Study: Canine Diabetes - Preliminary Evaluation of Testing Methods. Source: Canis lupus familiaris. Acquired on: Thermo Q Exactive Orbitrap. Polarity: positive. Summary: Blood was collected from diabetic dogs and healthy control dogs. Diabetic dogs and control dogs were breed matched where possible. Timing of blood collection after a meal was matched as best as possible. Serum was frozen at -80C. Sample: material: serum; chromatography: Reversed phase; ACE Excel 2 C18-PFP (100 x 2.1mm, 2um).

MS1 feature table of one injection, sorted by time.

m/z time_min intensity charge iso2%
185.023 0.93 2.6e5 - -
137.526 0.93 3.4e5 - -
108.536 0.94 4.0e5 - -
162.328 0.94 2.1e5 - -
176.091 0.94 4.3e5 - -
176.971 0.94 2.8e5 - -
200.995 0.94 3.1e5 - -
171.101 0.94 2.2e5 - -
126.022 0.95 2.5e5 - -
177.979 0.95 2.3e5 - -
132.088 0.95 5.8e5 - -
168.032 0.95 5.6e5 - -
157.086 0.95 3.2e5 - -
169.122 0.95 1.9e5 - -
121.050 0.95 1.8e5 - -
127.050 0.95 1.4e6 1 -
157.061 0.95 7.6e5 - -
196.063 0.96 1.1e6 1 -
197.089 0.96 9.6e5 - -
132.065 0.96 8.1e5 - -
112.076 0.96 7.5e5 - -
120.024 0.96 3.5e5 - -
129.102 0.96 2.9e5 - -
111.039 0.96 2.4e5 - -
70.065 0.96 3.1e5 - -
176.104 0.96 2.5e5 - -
118.526 0.97 3.7e5 - -
150.031 0.97 1.9e5 - -
162.170 0.97 1.9e5 - -
201.061 0.97 8.0e5 1 -
104.034 0.97 2.0e5 - -
132.102 0.98 1.2e6 1 -
184.071 0.98 3.0e5 - -
205.001 0.98 3.3e5 - -
190.082 0.98 3.0e5 - -
131.081 0.98 1.1e6 - -
115.075 0.98 7.3e5 - -
103.039 0.99 1.3e6 1 -
233.124 0.99 1.0e6 1 -
109.520 0.99 6.2e5 - -
156.041 0.99 2.8e5 - -
181.053 1.00 1.8e5 - -
257.160 1.00 4.7e5 1 -
134.081 1.00 4.1e5 - -
212.102 1.00 2.4e5 - -
158.961 1.00 1.0e6 - -
239.123 1.00 3.7e5 - -
150.014 1.00 3.7e5 - -
113.071 1.00 2.9e5 - -
142.047 1.01 1.3e6 1 12
166.084 1.01 1.2e6 1 -
158.003 1.01 4.3e5 - -
278.123 1.01 4.1e5 1 -
287.196 1.01 2.6e5 - -
204.086 1.01 2.0e5 - -
135.945 1.01 3.1e5 - -
186.956 1.02 2.7e5 - -
130.086 1.02 1.2e6 1 -
146.538 1.02 6.4e5 - -
217.068 1.02 6.2e5 1 -
212.112 1.02 5.5e5 1 -
225.123 1.02 2.8e5 - -
158.045 1.02 2.2e5 - -
229.129 1.03 3.6e5 - -
137.533 1.03 2.0e5 - -
188.091 1.03 3.4e5 - -
125.071 1.04 1.4e6 1 -
128.070 1.04 8.3e5 1 -
146.045 1.04 6.9e5 1 -
189.123 1.04 4.4e5 - -
122.019 1.04 4.2e5 - -
128.034 1.04 2.6e5 - -
120.077 1.04 1.9e5 - -
132.102 1.04 7.1e5 1 -
173.165 1.04 6.7e5 1 -
200.097 1.05 2.6e5 2 -
128.019 1.05 3.9e5 - -
196.063 1.05 2.8e5 - -
190.107 1.06 1.0e6 1 -
138.600 1.06 2.7e5 - -
116.510 1.06 1.9e5 - -
148.060 1.06 1.4e6 1 -
145.109 1.06 4.0e5 - -
106.050 1.06 3.0e5 - -
120.981 1.06 4.3e5 - -
170.042 1.06 2.8e5 - -
123.026 1.06 2.1e5 - -
218.124 1.06 2.0e5 - -
295.095 1.07 3.8e5 1 -
139.982 1.07 7.6e5 - -
129.026 1.07 2.6e5 - -
175.071 1.07 1.0e6 1 -
202.107 1.07 3.2e5 - -
172.096 1.07 2.9e5 - -
92.522 1.07 2.3e5 - -
126.066 1.08 1.1e6 - -
163.042 1.08 2.0e5 - -
139.522 1.08 1.9e5 - -
162.997 1.08 1.9e5 - -
125.023 1.08 1.9e5 - -
130.008 1.08 2.6e5 - -
153.127 1.08 1.8e5 - -
81.521 1.08 8.1e5 - -
249.107 1.08 4.4e5 - -
230.095 1.08 2.1e5 - -
292.150 1.08 2.0e5 - -
242.076 1.08 1.8e5 - -
197.053 1.09 5.0e5 - -
219.008 1.09 1.9e5 - -
131.118 1.09 1.2e6 - -
319.117 1.09 6.0e5 - -
162.076 1.09 2.0e5 - -
203.052 1.10 1.0e6 - -
335.088 1.10 2.5e5 - -
162.050 1.10 6.7e5 - -
218.010 1.10 3.9e5 - -
121.093 1.10 3.6e5 - -
73.078 1.10 3.4e5 - -
220.049 1.10 3.1e5 - -
101.060 1.10 1.4e6 - -
202.038 1.10 1.1e6 - -
245.160 1.10 1.1e6 - -
390.190 1.10 6.5e5 - -
146.092 1.10 3.2e5 - -
153.091 1.10 2.5e5 - -
235.165 1.11 6.1e5 - -
100.075 1.11 5.1e5 - -
273.111 1.11 3.5e5 - -
113.023 1.11 3.9e5 - -
88.087 1.11 2.7e5 - -
278.123 1.11 1.9e5 - -
240.134 1.12 3.0e5 - -
109.521 1.12 8.2e5 - -
231.097 1.12 5.8e5 - -
155.106 1.12 3.4e5 - -
131.070 1.12 2.8e5 - -
121.028 1.12 2.7e5 - -
205.002 1.12 4.5e5 - -
118.525 1.12 3.8e5 - -
159.076 1.12 3.2e5 - -
255.097 1.12 2.0e5 - -
200.091 1.12 1.9e5 - -
143.032 1.13 3.2e5 - -
130.033 1.13 2.3e5 - -
182.078 1.13 1.0e6 1 -
133.050 1.13 2.8e5 - -
102.055 1.13 1.4e6 1 -
114.091 1.13 1.9e5 - -
288.129 1.14 2.5e5 - -
127.112 1.14 2.2e5 - -
126.998 1.14 2.0e5 - -
129.102 1.14 8.8e5 1 10
74.060 1.14 4.0e5 - -
128.082 1.14 7.7e5 - -
153.066 1.14 4.1e5 - -
111.080 1.14 2.4e5 - -
260.123 1.14 2.0e5 - -
242.113 1.15 4.0e5 1 -
116.966 1.15 3.0e5 - -
198.087 1.15 3.4e5 - -
126.052 1.16 6.9e5 - -
176.103 1.16 5.3e5 - -
173.042 1.16 3.7e5 - -
142.086 1.17 5.3e5 - -
100.039 1.17 4.7e5 - -
173.092 1.17 3.1e5 - -
151.060 1.17 2.5e5 - -
140.032 1.17 1.1e6 1 -
155.028 1.17 4.5e5 - -
219.017 1.17 3.7e5 - -
119.519 1.17 3.5e5 - -
177.024 1.17 2.5e5 - -
131.027 1.17 2.4e5 - -
159.014 1.17 2.4e5 - -
117.025 1.17 2.3e5 - -
129.066 1.17 2.2e5 - -
237.028 1.17 2.2e5 - -
187.107 1.17 2.1e5 - -
106.525 1.17 1.9e5 - -
188.091 1.17 1.8e5 - -
74.024 1.17 1.1e6 - -
170.078 1.17 9.6e5 - -
152.002 1.17 8.0e5 - -
255.108 1.17 7.1e5 1 -
139.531 1.17 7.0e5 - -
153.014 1.17 6.5e5 - -
110.012 1.17 5.6e5 - -
146.996 1.17 5.4e5 - -
128.986 1.17 5.2e5 - -
203.113 1.17 5.0e5 - -
165.007 1.17 4.9e5 - -
76.039 1.17 4.9e5 - -
174.076 1.17 4.5e5 - -
190.963 1.17 3.7e5 - -
265.022 1.17 3.2e5 - -
110.975 1.17 2.4e5 - -
201.007 1.17 2.1e5 - -
94.515 1.18 1.2e6 - -
104.022 1.18 2.9e5 - -
92.026 1.18 1.9e5 - -
